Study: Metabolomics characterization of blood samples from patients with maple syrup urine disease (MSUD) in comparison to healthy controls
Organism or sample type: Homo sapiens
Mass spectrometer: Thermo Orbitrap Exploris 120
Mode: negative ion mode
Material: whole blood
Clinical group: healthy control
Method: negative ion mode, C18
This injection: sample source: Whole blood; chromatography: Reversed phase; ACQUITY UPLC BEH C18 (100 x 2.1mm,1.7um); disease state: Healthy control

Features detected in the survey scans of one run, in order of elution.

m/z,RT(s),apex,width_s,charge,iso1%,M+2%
396.1463,129,5.0e5,4,1,21,-
401.2524,129,2.6e5,5,-,-,-
351.2212,129,1.4e5,2,-,-,-
275.1687,129,8.0e4,3,-,-,-
189.8614,129,7.9e4,6,-,-,-
395.1300,129,7.0e4,5,-,-,-
802.4873,129,6.8e4,5,-,-,-
129.0557,129,6.4e4,19,-,-,-
78.9189,129,7.5e5,25,-,-,-
323.2593,129,5.4e5,4,1,23,-
421.2266,129,3.7e5,3,1,28,-
165.0409,129,3.0e5,3,-,-,-
481.3537,129,1.5e5,5,-,-,-
457.3536,129,1.1e5,2,-,-,-
369.1274,129,8.0e4,3,-,-,-
412.1204,129,5.8e4,3,-,-,-
323.1687,130,3.0e5,6,1,15,-
355.1952,130,1.0e5,4,-,-,-
435.3117,130,8.0e4,7,-,-,-
365.2315,130,6.6e4,4,-,-,-
479.3380,130,6.5e4,9,-,-,-
176.9703,130,6.3e4,20,-,-,-
619.2891,130,3.8e5,3,1,39,-
235.1704,130,2.4e5,3,-,-,-
342.2695,130,1.8e5,2,-,-,-
348.2624,130,1.5e5,5,-,-,-
399.1843,130,1.5e5,2,-,-,-
400.2560,130,1.3e5,5,-,-,-
679.0629,130,1.0e5,3,-,-,-
553.2664,130,8.5e4,4,-,-,-
469.3537,130,8.2e4,5,-,-,-
333.2203,130,7.9e4,7,-,-,-
643.4433,130,6.8e4,5,-,-,-
321.2202,130,6.2e4,3,-,-,-
816.5758,130,5.9e4,5,-,-,-
319.1950,130,2.0e5,2,-,-,-
386.2767,130,1.3e5,3,-,-,-
568.9821,130,1.2e5,2,-,-,-
431.1930,130,1.0e5,11,-,-,-
461.3274,130,7.1e4,15,-,-,-
143.9915,130,6.7e4,1,-,-,-
112.9993,130,5.7e4,2,-,-,-
343.2661,131,7.9e5,3,1,18,-
321.2437,131,3.6e5,7,1,30,-
387.2732,131,2.7e5,2,-,-,-
544.2683,131,1.9e5,3,1,54,-
629.0032,131,1.3e5,2,-,-,-
284.2313,131,7.3e4,8,-,-,-
402.2558,131,6.1e4,4,-,-,-
357.2647,131,2.4e5,5,1,23,-
668.4565,131,2.2e5,9,1,49,-
498.2628,131,1.7e5,3,1,40,-
249.1860,131,1.5e5,4,-,-,-
812.5448,131,8.0e4,16,-,-,-
332.1741,131,6.9e4,3,-,-,-
85.0295,131,6.6e4,19,-,-,-
770.5129,131,6.1e4,8,-,-,-
679.0243,131,6.1e4,2,-,-,-
204.0176,131,5.9e4,9,-,-,-
808.5135,131,7.3e5,28,1,54,-
347.2591,131,6.3e5,5,-,-,-
670.0377,131,2.4e5,3,1,24,-
291.2002,131,2.2e5,5,-,-,-
337.1844,131,1.9e5,6,-,-,-
257.2123,131,1.8e5,5,-,-,-
695.4132,131,1.2e5,3,-,-,-
659.3423,131,9.7e4,2,-,-,-
81.2962,131,8.0e4,2,-,-,-
429.2049,131,7.2e4,4,-,-,-
351.2541,131,6.4e4,6,-,-,-
705.1938,131,6.4e4,2,-,-,-
700.5285,131,5.5e4,7,-,-,-
353.2004,131,6.0e5,3,1,18,-
425.1096,131,4.3e5,3,1,20,-
283.2280,131,4.0e5,9,-,-,-
595.2889,131,1.7e5,2,-,-,-
656.0222,131,1.4e5,2,-,-,-
423.1614,131,1.3e5,1,-,-,-
377.2370,131,8.9e4,2,-,-,-
651.3758,131,7.2e4,2,-,-,-
637.3601,131,7.1e4,3,-,-,-
366.2731,131,7.0e4,3,-,-,-
407.1874,132,3.9e5,4,1,19,-
515.1889,132,1.7e5,2,-,-,-
437.3272,132,1.4e5,7,1,30,-
709.4291,132,1.3e5,2,-,-,-
636.2377,132,1.2e5,3,-,-,-
441.3587,132,9.7e4,3,-,-,-
576.3317,132,9.4e4,5,-,-,-
355.2490,132,9.1e4,12,-,-,-
673.3579,132,8.3e4,3,-,-,-
227.0148,132,7.6e4,25,-,-,-
426.1360,132,6.1e4,4,-,-,-
187.1340,132,5.3e4,2,-,-,-
345.2105,132,1.4e5,2,-,-,-
501.1463,132,1.1e5,2,-,-,-
502.1441,132,9.4e4,4,-,-,-
657.4592,132,9.4e4,5,-,-,-
388.1800,132,9.0e4,4,-,-,-
205.0140,132,8.9e4,15,-,-,-
446.2330,132,7.4e4,3,-,-,-
567.2819,132,7.2e4,3,-,-,-
389.1794,132,6.3e4,2,-,-,-
425.3273,132,6.0e4,5,-,-,-
287.2229,132,5.7e4,3,-,-,-
146.9660,132,7.8e5,16,-,-,-
78.9189,132,7.1e5,2,-,-,-
410.1619,132,5.1e5,4,-,-,-
804.3998,132,2.2e5,2,1,49,-
451.3431,132,1.3e5,6,-,-,-
431.2087,132,1.1e5,3,-,-,-
405.2678,132,9.2e4,15,-,-,-
520.2682,132,8.6e4,3,-,-,-
205.1598,132,7.6e4,5,-,-,-
474.2630,132,6.6e4,2,-,-,-
669.2964,132,1.8e5,4,1,44,-
894.6228,132,1.0e5,6,-,-,-
764.5149,132,9.4e4,14,-,-,-
699.4970,132,8.0e4,18,-,-,-
309.2436,132,7.7e4,10,-,-,-
455.2805,132,7.2e4,3,-,-,-
397.2266,133,3.7e5,3,1,19,-
580.3394,133,2.5e5,3,1,47,-
626.3466,133,2.4e5,2,1,38,-
438.2702,133,2.2e5,12,-,-,-
782.4978,133,2.0e5,12,1,44,-
311.2592,133,1.8e5,9,1,26,-
367.2854,133,1.2e5,6,-,-,-
457.2362,133,1.2e5,4,-,-,-
173.1183,133,7.9e4,6,-,-,-
323.1900,133,2.2e5,2,-,-,-
441.2530,133,2.0e5,2,-,-,-
411.1654,133,1.2e5,5,-,-,-
660.1680,133,2.9e5,4,1,32,-
483.3693,133,1.7e5,8,1,34,-
677.1579,133,9.8e4,4,-,-,-
159.1027,133,6.9e4,11,-,-,-
103.0401,133,5.5e4,2,-,-,-
80.9168,134,7.4e5,6,-,-,-
696.1654,134,1.5e5,4,1,46,-
650.1391,134,1.2e5,2,1,40,-
457.2959,134,1.2e5,2,-,-,-
355.2854,134,8.7e4,7,-,-,-
335.1900,134,7.5e4,2,-,-,-
201.1496,134,5.5e4,3,-,-,-
646.1886,134,8.0e5,4,1,41,11
632.1729,134,4.2e5,3,1,37,-
672.1882,134,2.5e5,4,1,54,-
429.3012,134,2.4e5,4,1,33,-
74.9096,134,1.8e5,4,-,-,-
371.3167,134,1.4e5,3,-,-,-
485.2790,134,1.1e5,3,-,-,-
430.3539,134,8.5e4,4,-,-,-
417.3013,134,8.3e4,3,-,-,-
791.1235,134,8.1e4,2,1,65,-
447.3120,134,7.4e4,6,-,-,-
644.1936,134,5.9e4,3,-,-,-
82.0285,134,5.7e4,8,-,-,-
275.2017,134,1.8e5,5,-,-,-
512.2995,134,1.4e5,2,-,-,-
277.1661,134,1.4e5,2,-,-,-
433.3282,134,8.5e4,3,-,-,-
428.3383,134,7.3e4,6,-,-,-
668.1707,134,6.6e4,2,-,-,-
75.0211,134,6.6e4,3,-,-,-
433.2362,134,6.4e4,1,-,-,-
325.2749,134,8.0e5,4,1,22,-
526.3150,134,7.3e5,2,1,29,-
424.2471,134,3.0e5,2,1,25,-
201.9575,134,1.4e5,4,-,-,-
403.2684,134,1.4e5,5,-,-,-
134.0346,134,1.1e5,35,-,-,-
133.0314,134,1.0e5,23,-,-,-
429.3335,134,8.2e4,4,-,-,-
736.5135,135,1.8e5,8,1,50,-
402.2716,135,5.7e4,5,-,-,-
588.3310,135,3.1e5,3,1,26,-
367.2161,135,1.4e5,2,-,-,-
538.3152,135,1.2e5,3,-,-,-
807.5028,135,8.9e4,10,-,-,-
439.1255,135,8.4e4,2,-,-,-
490.3621,135,7.4e4,4,-,-,-
529.3050,135,6.2e4,2,-,-,-
452.2783,135,6.4e5,3,1,28,9
599.5007,135,2.8e5,14,-,-,-
251.2017,135,2.7e5,4,-,-,-
403.1948,135,2.2e5,4,-,-,-
424.1776,135,1.6e5,3,-,-,-
367.2312,135,1.5e5,5,-,-,-
582.2815,135,1.4e5,4,-,-,-
528.2732,135,1.2e5,3,1,33,-
407.2418,135,9.9e4,3,-,-,-
600.2038,135,8.9e4,2,-,-,-
359.2419,135,8.5e4,2,-,-,-
671.4746,135,8.2e4,2,-,-,-
84.8004,135,6.2e4,3,-,-,-
66.9276,135,6.1e4,2,-,-,-
552.3308,135,5.9e5,4,1,25,-
213.1860,135,3.7e5,3,-,-,-
239.0597,135,3.6e5,4,-,-,-
377.2525,135,1.4e5,3,-,-,-
361.1871,135,9.7e4,3,-,-,-
507.3698,135,9.2e4,19,-,-,-
393.3015,135,7.9e4,5,-,-,-
770.5132,135,7.5e4,3,-,-,-
415.2634,135,7.0e4,1,-,-,-
142.9752,135,6.7e4,11,-,-,-
888.5608,135,6.7e4,8,-,-,-
384.2419,135,6.3e4,2,-,-,-
299.2017,136,2.7e5,2,-,-,-
482.3488,136,2.3e5,2,1,33,-
315.2350,136,1.5e5,3,-,-,-
385.2382,136,9.6e4,3,-,-,-
280.2364,136,7.3e4,3,-,-,-
445.2246,136,6.7e4,2,-,-,-
787.4962,136,6.1e4,2,-,-,-
468.2733,136,5.5e4,3,-,-,-
526.2943,136,7.0e5,5,1,36,8
394.2630,136,3.0e5,14,1,22,-
824.5447,136,2.3e5,10,-,-,-
485.3850,136,1.7e5,3,-,-,-
223.0283,136,1.7e5,4,-,-,-
443.3167,136,1.5e5,4,-,-,-
199.1339,136,1.3e5,4,-,-,-
762.5290,136,7.7e4,12,-,-,-
307.1950,136,4.2e5,2,-,-,-
450.2628,136,3.3e5,4,1,21,-
489.2776,136,3.2e5,2,1,29,-
473.2827,136,3.1e5,4,1,39,-
564.3444,136,2.5e5,3,1,37,31
489.3587,136,2.1e5,5,-,-,-
421.2031,136,1.7e5,4,-,-,-
157.0870,136,8.7e4,9,-,-,-
346.1773,136,7.0e4,1,-,-,-
313.2750,136,6.6e4,8,-,-,-
337.2056,137,5.4e5,2,1,13,-
187.0976,137,3.0e5,5,-,-,-
478.2941,137,2.2e5,3,1,30,-
581.3210,137,1.5e5,4,-,-,-
570.3415,137,1.4e5,2,-,-,-
411.2424,137,8.2e4,4,-,-,-
445.2959,137,7.8e4,3,-,-,-
240.0592,137,7.2e4,3,-,-,-
512.4039,137,5.7e4,3,-,-,-
264.1606,137,5.5e4,4,-,-,-
267.2330,137,5.0e5,4,-,-,-
660.3500,137,1.4e5,4,-,-,-
825.5481,137,1.2e5,9,-,-,-
765.2478,137,1.2e5,4,1,41,-
379.2450,137,1.1e5,5,-,-,-
646.3340,137,7.8e4,3,-,-,-
115.0401,137,6.1e4,1,-,-,-
196.0252,137,5.9e4,5,-,-,-
379.2524,137,5.1e5,2,-,-,-
77.2573,137,4.5e5,3,-,-,-
465.3586,137,3.1e5,12,1,30,-
671.2679,137,1.7e5,3,1,43,32
77.3687,137,1.4e5,3,-,-,-
77.5878,137,1.4e5,3,-,-,-
75.7000,137,9.6e4,2,-,-,-
85.2496,137,9.4e4,3,-,-,-
961.4822,137,8.8e4,1,-,-,-
554.3018,137,8.1e4,2,-,-,-
891.5309,137,7.0e4,3,-,-,-
725.3227,137,6.7e4,3,-,-,-
455.2684,137,6.1e4,1,-,-,-
392.2924,137,6.2e5,27,-,-,-
432.2611,137,1.6e5,2,-,-,-
381.2471,137,1.5e5,5,-,-,-
383.2420,137,1.3e5,4,-,-,-
408.2522,137,1.3e5,3,-,-,-
504.3096,137,9.9e4,3,-,-,-
528.3542,137,6.4e4,10,-,-,-
171.1027,138,6.6e5,3,1,9,-
378.2415,138,4.8e5,8,-,-,-
433.2573,138,3.3e5,3,1,21,-
883.5340,138,9.8e4,11,-,-,-
628.3621,138,9.4e4,6,-,-,-
312.8229,138,6.4e4,19,-,-,-
71.0138,138,5.9e4,14,-,-,-
415.3218,138,2.0e5,3,1,28,-
369.3010,138,1.3e5,6,-,-,-
453.3586,138,9.1e4,12,-,-,-
770.2485,138,9.0e4,3,-,-,-
421.2991,138,8.5e4,16,-,-,-
429.2857,138,5.9e4,2,-,-,-
496.2682,138,7.3e5,4,1,25,-
347.2261,138,6.7e5,3,1,18,-
597.3048,138,3.9e5,3,1,30,-
431.3169,138,2.1e5,3,1,25,-
112.0516,138,5.5e4,2,-,-,-
377.2729,138,7.1e5,25,1,26,-
239.2017,138,1.9e5,6,-,-,-
439.3429,138,1.6e5,6,-,-,-
597.5295,138,1.1e5,11,-,-,-
353.2156,139,2.8e5,5,1,27,-
293.2488,139,1.6e5,2,-,-,-
582.5105,139,1.0e5,10,-,-,-
789.5100,139,9.2e4,5,-,-,-
566.3100,139,8.6e4,7,-,-,-
273.9787,139,6.6e4,9,-,-,-
143.9915,139,5.5e4,3,-,-,-
480.2734,139,4.5e5,4,1,26,-
604.3625,139,4.3e5,3,1,33,-
381.2317,139,3.0e5,3,1,24,-
535.4005,139,1.3e5,13,-,-,-
435.2956,139,1.2e5,14,-,-,-
590.3468,139,1.1e5,2,-,-,-
532.3046,139,8.9e4,6,-,-,-
519.3480,139,6.5e4,8,-,-,-
502.2942,139,3.5e5,3,1,24,-
438.2622,139,2.5e5,2,-,-,-
509.2886,139,1.5e5,4,1,45,-
509.3850,139,1.4e5,6,-,-,-
802.5967,139,1.4e5,12,-,-,-
600.5042,139,1.1e5,14,-,-,-
118.0365,139,1.0e5,31,-,-,-
345.2820,139,7.2e4,3,-,-,-
592.3257,139,6.7e4,6,-,-,-
775.5313,139,5.7e4,5,-,-,-
854.5917,139,3.6e5,14,-,-,-
596.5262,139,2.7e5,16,-,-,-
419.3169,139,1.2e5,7,-,-,-
483.2730,139,1.1e5,4,-,-,-
265.2173,139,9.0e4,4,-,-,-
434.2685,139,8.5e4,4,-,-,-
520.4086,139,5.7e4,3,-,-,-
494.2890,140,4.3e5,3,1,24,-
415.2636,140,4.2e5,4,1,23,-
478.2593,140,3.4e5,3,-,-,-
506.2889,140,3.1e5,4,1,32,-
431.2263,140,1.2e5,4,-,-,-
515.1891,140,8.8e4,2,-,-,-
544.2660,140,6.3e4,2,-,-,-
489.2775,140,4.0e5,3,1,35,-
75.8080,140,1.0e5,2,-,-,-
359.2457,140,9.3e4,2,-,-,-
451.2402,140,7.8e4,3,-,-,-
109.0156,140,6.8e4,7,-,-,-
512.4039,140,6.6e4,2,-,-,-
173.0455,140,6.6e4,12,-,-,-
492.3777,140,5.8e4,3,-,-,-
80.9168,140,8.0e5,5,-,-,-
285.2435,140,2.6e5,3,-,-,-
520.3045,140,2.3e5,4,1,40,-
788.5058,140,1.7e5,5,-,-,-
333.2265,140,1.2e5,2,-,-,-
395.2630,140,1.0e5,2,-,-,-
332.2299,140,7.9e4,1,-,-,-
650.4041,140,5.5e4,3,-,-,-
409.2362,141,6.3e5,4,1,21,-
788.5443,141,4.2e5,9,-,-,-
321.2107,141,2.6e5,2,-,-,-
649.5233,141,1.7e5,2,1,53,-
939.5311,141,1.7e5,2,1,63,-
504.2749,141,1.6e5,3,-,-,-
774.5275,141,1.1e5,6,-,-,-
339.2099,141,1.1e5,2,-,-,-
403.1583,141,8.0e4,2,-,-,-
518.3934,141,6.5e4,8,-,-,-
497.3851,141,5.9e4,3,-,-,-
610.3129,141,5.3e4,2,-,-,-
833.5187,141,6.7e5,7,-,-,-
385.2360,141,6.1e5,2,1,24,-
75.8085,141,2.7e5,2,-,-,-
463.3430,141,2.3e5,6,1,36,-
423.2730,141,2.2e5,2,-,-,-
353.3062,141,2.1e5,5,-,-,-
425.2581,141,2.0e5,3,-,-,-
388.2105,141,1.8e5,2,-,-,-
508.3281,141,1.7e5,4,-,-,-
460.2834,141,1.7e5,2,-,-,-
441.2793,141,1.5e5,3,-,-,-
309.2048,141,1.1e5,2,-,-,-
352.2937,141,1.0e5,4,-,-,-
479.2628,141,1.0e5,2,-,-,-
365.2505,141,1.0e5,2,-,-,-
594.3413,141,9.3e4,8,-,-,-
871.5818,141,8.7e4,9,-,-,-
289.2193,141,8.6e4,2,-,-,-
401.2101,141,8.3e4,1,-,-,-
480.1928,141,7.2e4,1,-,-,-
421.2801,141,6.2e4,13,-,-,-
635.5079,141,2.9e5,3,1,59,-
412.3434,141,2.6e5,3,1,38,-
664.4196,141,2.5e5,2,1,42,-
407.2649,141,2.3e5,2,-,-,-
351.2211,141,2.1e5,2,-,-,-
371.2203,141,1.7e5,2,-,-,-
339.2329,141,1.6e5,2,-,-,-
147.0187,141,9.4e4,33,-,-,-
422.2768,141,6.9e4,3,-,-,-
352.2857,141,6.6e4,3,-,-,-
76.0594,141,5.9e4,1,-,-,-
450.2627,141,4.5e5,2,1,25,-
855.5950,141,2.3e5,8,-,-,-
517.3900,141,1.9e5,11,-,-,-
360.1929,141,1.8e5,1,-,-,-
630.3777,141,1.6e5,4,-,-,-
398.3277,141,1.5e5,2,-,-,-
